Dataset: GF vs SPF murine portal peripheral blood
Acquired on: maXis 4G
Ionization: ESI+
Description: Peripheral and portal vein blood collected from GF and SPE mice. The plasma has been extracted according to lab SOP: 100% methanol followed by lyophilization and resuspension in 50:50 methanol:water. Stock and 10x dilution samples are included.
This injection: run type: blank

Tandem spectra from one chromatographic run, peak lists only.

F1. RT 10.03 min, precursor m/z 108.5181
strong (>30%): 77.9996 86.0094 87.0050 96.0110
medium (5-30%): 80.9380 81.9381 97.0043 106.0154

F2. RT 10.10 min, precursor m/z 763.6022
strong (>30%): 184.0740
medium (5-30%): 125.0002 185.0763 760.5812 761.5859
weak (<5%): 86.0964 763.6077

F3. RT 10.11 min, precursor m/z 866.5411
strong (>30%): 146.9843 603.5277 604.5499 625.5175
medium (5-30%): 97.1036 109.1008 184.0717 624.5297 809.5983 866.5358

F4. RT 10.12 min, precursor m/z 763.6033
strong (>30%): 184.0744
medium (5-30%): 125.0011 185.0776 759.5715 760.5835 761.5926
weak (<5%): 763.6057

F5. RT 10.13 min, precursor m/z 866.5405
strong (>30%): 146.9825 184.0724 603.5339 808.5742 809.5831
medium (5-30%): 123.0436 163.0148 604.5433 626.5400 862.5183

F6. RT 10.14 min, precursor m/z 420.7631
strong (>30%): 335.1644
medium (5-30%): 86.0956 213.0345 333.1770 336.1682 337.1678 338.0543 339.1721 341.1673 408.7720

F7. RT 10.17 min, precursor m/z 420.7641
strong (>30%): 163.0155 184.0721 335.1647 337.1748 361.1977
medium (5-30%): 179.1148 200.0307 336.1635 339.2233 382.0223

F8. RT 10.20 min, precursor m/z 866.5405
strong (>30%): 146.9832 184.0715 603.5340 604.5370 866.5350
medium (5-30%): 123.0766 135.1187 808.5802 809.5896 864.5175

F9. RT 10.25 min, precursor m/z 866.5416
strong (>30%): 166.0640 184.0753 502.3289 603.5382 604.5424 806.5516 808.5683 866.5385
medium (5-30%): 146.9800 809.5798

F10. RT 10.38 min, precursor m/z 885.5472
strong (>30%): 184.0744 625.5204
medium (5-30%): 166.0656 180.9606 185.0688 339.2885 502.3457 626.5281 627.5298 629.5513

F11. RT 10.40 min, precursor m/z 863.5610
strong (>30%): 184.0726 603.5285
medium (5-30%): 146.9811 502.3307 506.3500 599.4974 604.5374 625.5174 860.5438 860.6309

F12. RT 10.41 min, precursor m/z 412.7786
strong (>30%): 319.1967 337.2044
medium (5-30%): 86.0990 163.0176 320.2053 331.2205 339.2188 345.2085 355.2116 412.7756

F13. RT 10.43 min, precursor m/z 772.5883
strong (>30%): 184.0739
medium (5-30%): 125.0003 185.0806 772.5846
weak (<5%): 432.7818 437.2073 449.9480 628.5049 768.5311 770.5889

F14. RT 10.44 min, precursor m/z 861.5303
strong (>30%): 184.0729 601.5175 603.5406
medium (5-30%): 146.9802 283.0212 502.3271 503.3386 506.3611 599.5026 602.5091

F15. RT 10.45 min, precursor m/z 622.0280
strong (>30%): 622.0266
medium (5-30%): 227.9271 246.9185 477.9864 540.0059
weak (<5%): 267.9418 291.9394 413.9878 475.9916 541.0057

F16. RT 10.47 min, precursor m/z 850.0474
strong (>30%): 184.0725 808.0081
medium (5-30%): 185.0743 299.9268 332.9737 478.3208 502.3364 506.3600 809.0107 850.0461

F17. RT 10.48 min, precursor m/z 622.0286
strong (>30%): 622.0264
medium (5-30%): 184.0735 245.9407 290.9300 475.9936 477.9912 540.0033 558.0303
weak (<5%): 351.9600 506.3808

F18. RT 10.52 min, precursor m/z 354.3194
strong (>30%): 89.0416 313.2957 331.3004 332.3044 354.3198
medium (5-30%): 75.0270 85.0501 131.0863 230.1429 349.3061

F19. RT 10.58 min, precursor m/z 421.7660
strong (>30%): 86.0976 124.9991 163.0195 181.0527 184.0723 334.1739 335.1654 336.1784 337.1678
medium (5-30%): 241.0600

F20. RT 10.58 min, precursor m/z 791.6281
strong (>30%): 184.0741
medium (5-30%): 125.0007 185.0772 787.6035 788.6109 789.6165
weak (<5%): 86.0979 186.0789

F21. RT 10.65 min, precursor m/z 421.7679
strong (>30%): 86.0979 124.9991 163.0132 181.0177 184.0720 333.1762 335.1674 336.1641 337.1753 339.1596

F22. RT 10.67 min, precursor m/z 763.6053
strong (>30%): 184.0745
medium (5-30%): 185.0768 760.5833 761.5867 763.6040
weak (<5%): 125.0008 759.5717

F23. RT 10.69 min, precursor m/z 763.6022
strong (>30%): 184.0741
medium (5-30%): 125.0006 185.0772 760.5812 761.5905 763.6053
weak (<5%): 86.0971 759.5743

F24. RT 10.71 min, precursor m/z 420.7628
strong (>30%): 86.0976 125.0010 163.0119 187.0034 334.1715 335.1637 337.1689
medium (5-30%): 184.0798 225.0419 352.1793

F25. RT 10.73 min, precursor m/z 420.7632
strong (>30%): 86.0965 125.0011 174.9913 178.9912 184.0745 184.9899 201.0313 335.1725 337.1757 377.2458

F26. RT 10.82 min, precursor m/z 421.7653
strong (>30%): 86.0994 163.0178 184.0751 334.1699 335.1680 337.1739
medium (5-30%): 142.9636 193.0818 339.1693 353.1765

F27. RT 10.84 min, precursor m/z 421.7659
strong (>30%): 86.0964 163.0165 185.0127 199.0048 334.1705 336.1676 337.1699 338.1649 339.1661 355.1924

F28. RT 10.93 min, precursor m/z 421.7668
strong (>30%): 86.0969 125.0015 163.0218 249.1126 334.1714 335.1668 337.1641 338.1719
medium (5-30%): 185.0254 339.1627

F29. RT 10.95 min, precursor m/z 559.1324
strong (>30%): 559.1298
medium (5-30%): 224.0613 358.0612 373.1054
weak (<5%): 207.0303 226.0431 355.0713 359.1784 374.0993 497.2475

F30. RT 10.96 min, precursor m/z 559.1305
strong (>30%): 559.1335
medium (5-30%): 123.0762 177.1346 184.0734 209.0743 225.0435 283.0287 301.0587 355.0761 373.1086

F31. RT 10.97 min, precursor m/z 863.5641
strong (>30%): 184.0742 601.5221 603.5330 604.5388
medium (5-30%): 81.0717 95.0835 245.2245 262.0515 602.5201 749.5181

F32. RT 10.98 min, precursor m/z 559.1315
strong (>30%): 559.1294
medium (5-30%): 92.0586 184.1011 184.8297 199.0385 207.9145 223.0623 225.0466 357.0747 415.2422

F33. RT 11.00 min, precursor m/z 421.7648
strong (>30%): 86.1007 169.0179 184.0753 203.0206 225.0482 335.1621 336.1619 337.1715 352.1798 421.7605

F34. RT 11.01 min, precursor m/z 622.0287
strong (>30%): 622.0323
medium (5-30%): 184.0750 227.9267 245.9347 456.0074 540.0062
weak (<5%): 123.0826 186.9611 269.9399 415.9733

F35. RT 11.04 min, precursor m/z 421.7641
strong (>30%): 163.0168 184.0743 185.0144 337.1693 339.1655
medium (5-30%): 125.0014 154.9931 239.0586 335.1665 361.1797

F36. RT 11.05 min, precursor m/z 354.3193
strong (>30%): 313.2951 331.3034 332.3061 354.3182
medium (5-30%): 75.0280 99.0644 117.0752 131.0870 147.0853 349.3127

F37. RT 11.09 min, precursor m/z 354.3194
strong (>30%): 331.3040 354.3213
medium (5-30%): 77.0058 95.0167 97.1030 131.0888 313.2934 314.3019 332.3004 349.3131

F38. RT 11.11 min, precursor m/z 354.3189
strong (>30%): 331.3043 354.3183
medium (5-30%): 77.0073 95.0165 99.0627 131.0905 147.0822 313.2975 332.3024 349.3154

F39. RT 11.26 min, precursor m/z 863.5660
strong (>30%): 184.0744 603.5386 604.5385
medium (5-30%): 181.0860 601.5246 602.5165 605.5411 749.5192 808.5793 861.5430

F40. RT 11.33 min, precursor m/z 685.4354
strong (>30%): 685.4362
medium (5-30%): 133.0891 175.1496 184.0703 209.0810 237.1500 354.2854 371.1058 473.2878 536.2889

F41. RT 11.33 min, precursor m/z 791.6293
strong (>30%): 184.0742
medium (5-30%): 125.0009 185.0770 787.6025 788.6119 789.6180
weak (<5%): 86.0970 186.0776

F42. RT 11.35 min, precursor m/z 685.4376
strong (>30%): 685.4361
medium (5-30%): 83.0878 109.1028 149.1362 184.0773 184.9856 222.2361 370.3588 412.2427 682.3338

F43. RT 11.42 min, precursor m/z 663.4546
strong (>30%): 184.0740 327.0790 383.1452 495.2661 551.3267 607.3848 663.4518
medium (5-30%): 439.2058 440.2067 608.4011

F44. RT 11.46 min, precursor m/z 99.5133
strong (>30%): 97.0108
medium (5-30%): 78.9969 88.0036 98.0050

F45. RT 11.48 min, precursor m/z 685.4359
strong (>30%): 685.4351
weak (<5%): 165.0577 184.0759 239.0958 309.2807 353.2867 409.1912 447.1899 665.4597 683.7535

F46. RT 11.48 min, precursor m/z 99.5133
strong (>30%): 88.0060 97.0096
medium (5-30%): 88.9999
weak (<5%): 98.0075

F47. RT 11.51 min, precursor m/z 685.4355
strong (>30%): 685.4345
medium (5-30%): 353.2924
weak (<5%): 313.1658 328.0823 371.0588 383.1861 553.3446 608.3986 664.3139 683.4378

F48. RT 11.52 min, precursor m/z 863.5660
strong (>30%): 184.0740 603.5278 604.5372
medium (5-30%): 125.0036 185.0765 262.0505 447.2942 601.5254 602.5173 860.6229

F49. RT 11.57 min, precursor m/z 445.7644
strong (>30%): 125.0013 184.0729
medium (5-30%): 86.0984 140.9889 144.9954 163.0200 176.9851 237.0427 443.2943 443.3274

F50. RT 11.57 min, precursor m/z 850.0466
strong (>30%): 184.0742 807.9972
medium (5-30%): 86.0971 125.0018 146.9817 185.0751 673.5258 675.9742 809.0152 850.0450

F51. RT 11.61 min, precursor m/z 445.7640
strong (>30%): 125.0006 163.0183 166.0607 184.0754 215.0198
medium (5-30%): 174.9892 183.0280 191.0041 217.0379 385.1685

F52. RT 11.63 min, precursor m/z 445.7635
strong (>30%): 123.0393 152.9964 163.0170 165.0241 184.0730 189.0081 197.0109 207.0283 207.0726 357.1987

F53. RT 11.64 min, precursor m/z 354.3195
strong (>30%): 313.2940 331.3025 354.3190
medium (5-30%): 75.0255 77.0058 83.0873 117.0744 147.0829 332.3010 349.3204

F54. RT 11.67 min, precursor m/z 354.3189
strong (>30%): 331.3061 354.3212
medium (5-30%): 75.0282 77.0060 85.0472 113.0775 131.0879 313.2964 314.2938 332.3069

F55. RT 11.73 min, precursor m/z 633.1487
strong (>30%): 633.1519
medium (5-30%): 223.0635 373.1004 374.0995
weak (<5%): 225.0603 356.0701 371.1058 372.1047 447.1245 506.3606

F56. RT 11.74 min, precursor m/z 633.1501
strong (>30%): 633.1500
medium (5-30%): 184.0768 355.0756 506.3596
weak (<5%): 193.0869 267.0129 301.0586 337.7853 372.0966 373.1008

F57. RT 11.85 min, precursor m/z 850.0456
strong (>30%): 184.0749 807.9991
medium (5-30%): 86.0987 104.1070 125.0007 185.0730 846.6321 850.0517
weak (<5%): 245.9335 504.3622

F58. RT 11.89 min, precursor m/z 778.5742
strong (>30%): 184.0746
medium (5-30%): 86.0976 125.0005 185.0775 637.5585 693.9914 774.5958 775.5948 776.6121
weak (<5%): 146.9820

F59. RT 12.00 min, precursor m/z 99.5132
strong (>30%): 79.0002 88.0051 97.0100
medium (5-30%): 76.9350 79.9983 83.9972 88.0524 89.0027 97.9831 98.0072

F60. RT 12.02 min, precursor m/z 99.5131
strong (>30%): 78.9996 88.0063 97.0105
medium (5-30%): 79.9958 87.9917 89.0066 97.9525 98.0074

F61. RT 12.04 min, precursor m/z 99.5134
strong (>30%): 88.0056 97.0120
medium (5-30%): 89.0045 90.0360 98.0092
weak (<5%): 84.0008

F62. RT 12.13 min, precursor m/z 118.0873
strong (>30%): 118.0873
medium (5-30%): 76.9339
weak (<5%): 78.9334 80.9389 94.9446 98.9620 100.9559 101.0592 103.9576 104.9419

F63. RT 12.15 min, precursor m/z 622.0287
strong (>30%): 622.0271
medium (5-30%): 413.9734 540.0042
weak (<5%): 168.0037 229.9199 245.9366 267.9439 285.9492 290.9276 393.9688

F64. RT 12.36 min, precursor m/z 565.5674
strong (>30%): 282.2799 310.3102 565.5655
medium (5-30%): 281.2942 283.2818 299.3062 309.3271 311.3132 327.3383
weak (<5%): 300.3147

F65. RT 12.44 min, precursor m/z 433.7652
strong (>30%): 125.0005 184.0738 361.1706
medium (5-30%): 163.0108 174.9893 181.0298 185.0772 190.9996 266.0814 363.1773

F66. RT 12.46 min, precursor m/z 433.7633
strong (>30%): 184.0734
medium (5-30%): 86.0974 125.0009 142.9819 163.0137 185.0812 189.0016 211.0247 361.1691 364.1669

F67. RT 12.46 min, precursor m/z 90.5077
strong (>30%): 78.9987 88.0066 89.0035
medium (5-30%): 79.9958

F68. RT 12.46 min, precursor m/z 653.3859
strong (>30%): 653.3908
medium (5-30%): 118.0872 137.1353 250.2567 321.1402 650.7383
weak (<5%): 184.0752 250.9947 278.1385 650.4081

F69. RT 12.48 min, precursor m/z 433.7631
strong (>30%): 86.0978 125.0010 163.0161 184.0738 361.1680
medium (5-30%): 191.0072 194.9943 211.0284 229.0342 363.1693

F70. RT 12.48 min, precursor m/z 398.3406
strong (>30%): 184.0751 264.2673
medium (5-30%): 123.0397 139.0730 211.1324 250.2641 262.2558 356.2977 368.9990 398.3439

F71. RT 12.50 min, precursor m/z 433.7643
strong (>30%): 86.0973 184.0740
medium (5-30%): 125.0015 163.0135 164.0139 213.0137 229.0383 361.1661 362.1686 363.1704

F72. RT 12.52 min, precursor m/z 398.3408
strong (>30%): 184.0740
medium (5-30%): 83.0823 124.0459 125.0010 166.0663 169.0764 172.9840 250.2493 264.2716 364.1346

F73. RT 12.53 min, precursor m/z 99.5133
strong (>30%): 88.0055 89.0023 97.0108 98.0079
medium (5-30%): 79.0006 79.9969
weak (<5%): 93.0023

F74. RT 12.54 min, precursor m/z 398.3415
strong (>30%): 184.0744
medium (5-30%): 166.0607 167.0038 167.1011 262.2459 264.2715 267.1262 353.8342 378.0029 380.3268

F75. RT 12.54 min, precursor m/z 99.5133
strong (>30%): 88.0050 97.0108 98.0067
medium (5-30%): 78.9995 84.0002 84.9970 89.0019
weak (<5%): 88.9716

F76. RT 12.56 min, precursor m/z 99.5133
strong (>30%): 88.0054 89.0030 97.0104 98.0095
medium (5-30%): 78.9998
weak (<5%): 84.9917 86.9428 92.9500 93.0032

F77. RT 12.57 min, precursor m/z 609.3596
strong (>30%): 609.3585
weak (<5%): 97.0669 268.2645 324.2906 371.1067 407.1942 497.2279 560.7139 607.3040 607.3687

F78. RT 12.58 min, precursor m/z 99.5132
strong (>30%): 88.0051 97.0106
medium (5-30%): 79.0012 89.0037 98.0072
weak (<5%): 76.9240 94.0767

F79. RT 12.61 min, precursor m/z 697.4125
strong (>30%): 697.4104
medium (5-30%): 694.6133
weak (<5%): 205.1946 214.0804 422.2961 446.5207 575.6317 625.3248 676.6019 695.6063

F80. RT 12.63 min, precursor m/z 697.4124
strong (>30%): 697.4103
medium (5-30%): 184.0727 331.1375 369.3575 397.2962 675.6040 694.6147
weak (<5%): 225.1197 383.3283 693.6414

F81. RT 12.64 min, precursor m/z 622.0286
strong (>30%): 622.0308
medium (5-30%): 264.2705 265.2715 455.9900 540.0118 602.5855 604.6060
weak (<5%): 269.9523 291.9426 331.9504

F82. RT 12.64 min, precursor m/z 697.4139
strong (>30%): 697.4143
medium (5-30%): 171.0603 227.0940 369.3506 569.9947 575.4919
weak (<5%): 99.0463 135.1158 329.1568 695.6010

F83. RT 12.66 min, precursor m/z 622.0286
strong (>30%): 264.2671 622.0289
medium (5-30%): 252.2712 265.2758 269.9362 329.9576 540.0019 602.5828 604.6027 605.5963

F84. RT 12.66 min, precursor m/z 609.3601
strong (>30%): 609.3597
medium (5-30%): 607.3256
weak (<5%): 97.0284 145.1043 181.0858 279.2747 282.2697 474.3336 606.3789 607.4015

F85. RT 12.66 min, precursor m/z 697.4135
strong (>30%): 697.4121
medium (5-30%): 95.0869 184.0751 369.3505 370.3557 625.3159
weak (<5%): 223.0934 271.1587 447.2342 694.4533

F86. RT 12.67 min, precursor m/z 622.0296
strong (>30%): 264.2693 622.0302
medium (5-30%): 265.2755 540.0005 602.5759 604.6070 605.6044
weak (<5%): 245.9399 619.4021 619.4870

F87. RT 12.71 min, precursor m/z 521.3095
strong (>30%): 521.3078
medium (5-30%): 267.1242 365.1539
weak (<5%): 169.0886 223.0658 225.0463 233.0355 283.0211 313.1690 519.2970

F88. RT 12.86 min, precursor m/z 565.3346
strong (>30%): 565.3351
medium (5-30%): 282.2783 310.3122
weak (<5%): 113.0589 281.2914 299.3029 309.3278 311.3127 327.3353 551.5086

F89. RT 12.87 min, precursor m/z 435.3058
strong (>30%): 184.0740 433.2554
medium (5-30%): 86.0998 171.0125 191.0140 264.2725 427.2958 428.2997 433.2965 435.3066

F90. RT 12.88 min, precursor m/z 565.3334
strong (>30%): 310.3127 565.3339
medium (5-30%): 281.2999 282.2782 311.3185 563.3298 563.4426
weak (<5%): 283.2827 305.2192 327.3408

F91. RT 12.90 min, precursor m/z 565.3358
strong (>30%): 565.3361
medium (5-30%): 281.2943 282.2798 283.2828 299.3075 309.3311 310.3105 311.3121 327.3384 563.4388

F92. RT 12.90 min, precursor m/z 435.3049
strong (>30%): 184.0730 433.2560
medium (5-30%): 125.0032 264.2711 320.1867 322.1477 361.1857 363.1955 426.8011 435.3080

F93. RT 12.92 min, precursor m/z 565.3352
strong (>30%): 565.3346
medium (5-30%): 161.1350 184.0729 281.2945 282.2790 310.3135 311.3130 563.4315
weak (<5%): 97.0673 223.0878

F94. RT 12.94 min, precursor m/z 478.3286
strong (>30%): 123.0112 153.0065 165.1644 191.0722 213.0503 251.0473 285.1679 331.0982 433.8073 476.3767

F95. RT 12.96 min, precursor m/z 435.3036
strong (>30%): 184.0730 433.2526
medium (5-30%): 157.0184 165.0217 191.0037 264.2672 361.1685 426.3003 433.3004 435.3079

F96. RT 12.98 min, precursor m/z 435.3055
strong (>30%): 184.0743 433.2604 435.3045
medium (5-30%): 86.0948 189.0015 211.0239 264.2681 361.1625 426.2986 433.3228

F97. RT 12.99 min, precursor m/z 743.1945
strong (>30%): 149.0444 167.0562 184.0740 281.0521 299.0603 300.0614 429.0838 741.4391
medium (5-30%): 225.0414 503.1061

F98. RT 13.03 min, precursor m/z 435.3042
strong (>30%): 184.0740 433.2536 435.3032
medium (5-30%): 86.0972 125.0012 201.0237 264.2664 307.1539 426.2904 426.8126

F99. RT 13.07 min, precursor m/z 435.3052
strong (>30%): 184.0751 433.2524 435.3060
medium (5-30%): 125.0000 142.9801 185.0731 236.9770 257.9987 264.2717 426.3052

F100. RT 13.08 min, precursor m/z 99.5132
strong (>30%): 88.0048 97.0110
medium (5-30%): 79.0003 89.0026 98.0097
weak (<5%): 94.0012

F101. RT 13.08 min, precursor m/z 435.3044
strong (>30%): 184.0745 264.2726 433.2545 435.3036
medium (5-30%): 86.0949 125.0005 163.0179 215.0270 426.3026 426.7991

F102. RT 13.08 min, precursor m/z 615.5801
strong (>30%): 615.5796
medium (5-30%): 107.0875 612.3889 613.5295
weak (<5%): 101.0724 123.0464 272.7167 295.1557 613.3207 613.3499

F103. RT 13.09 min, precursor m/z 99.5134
strong (>30%): 88.0046 97.0105 98.0078
medium (5-30%): 79.0002 89.0033
weak (<5%): 76.9345 83.9975 84.9996 88.0260 91.0569

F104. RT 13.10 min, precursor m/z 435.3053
strong (>30%): 184.0746 435.3071
medium (5-30%): 86.0987 124.9992 152.9952 185.0804 264.2715 361.1718 427.2880 433.2542

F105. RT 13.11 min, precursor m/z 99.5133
strong (>30%): 88.0055 97.0104 98.0082
medium (5-30%): 78.9994 79.9975 89.0020
weak (<5%): 78.9558 79.0642 92.9512 96.9547

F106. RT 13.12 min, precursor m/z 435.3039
strong (>30%): 184.0751 435.3039
medium (5-30%): 86.0977 125.0008 167.0151 191.0014 223.0274 264.2693 426.2985 433.2617

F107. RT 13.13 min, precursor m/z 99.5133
strong (>30%): 88.0055 97.0104 98.0088
medium (5-30%): 79.0008 83.9980 89.0017
weak (<5%): 79.9980 84.9947 92.0151 94.0017

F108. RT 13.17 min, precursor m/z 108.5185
strong (>30%): 88.0043 97.0105 98.0145
medium (5-30%): 75.9472 78.9976 106.0170

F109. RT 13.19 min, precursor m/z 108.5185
strong (>30%): 88.0037 97.0094 98.0143
medium (5-30%): 79.0004 84.9471 89.0029 93.0018

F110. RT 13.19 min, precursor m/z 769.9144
strong (>30%): 144.0679 184.0749 186.0771 204.0872 264.2690
medium (5-30%): 124.9994 138.0559 200.9659 236.9915 279.0021

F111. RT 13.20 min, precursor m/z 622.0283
strong (>30%): 622.0280
medium (5-30%): 269.9348 393.9738 540.0052
weak (<5%): 109.1063 245.9343 478.0010 541.0100 602.6027 619.4859

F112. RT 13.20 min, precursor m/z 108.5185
strong (>30%): 98.0144
medium (5-30%): 79.0017 85.0153 89.0060 96.0109 97.0091 97.9508 98.9613 100.0041 106.0149

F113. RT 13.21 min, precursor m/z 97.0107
strong (>30%): 97.0100
medium (5-30%): 79.0016 83.9971 88.0061

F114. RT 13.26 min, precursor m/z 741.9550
strong (>30%): 126.0567 186.0766 204.0882 264.2684 290.0880
medium (5-30%): 138.0548 144.0679 184.0739 265.2724 630.6195

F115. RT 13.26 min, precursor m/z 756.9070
strong (>30%): 184.0742
medium (5-30%): 125.0004 185.0788 186.0761 204.0876 264.2670
weak (<5%): 86.0962 138.0551 144.0670 278.9998

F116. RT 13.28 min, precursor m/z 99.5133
strong (>30%): 88.0053 97.0106 98.0076
medium (5-30%): 78.9999 79.9973 89.0038
weak (<5%): 83.9976 84.9964 93.0036

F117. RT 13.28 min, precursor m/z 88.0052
strong (>30%): 74.9988 85.0063 88.0057

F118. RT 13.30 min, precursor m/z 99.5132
strong (>30%): 88.0055 97.0105 98.0086
medium (5-30%): 79.0001 79.9978 89.0032
weak (<5%): 83.9981
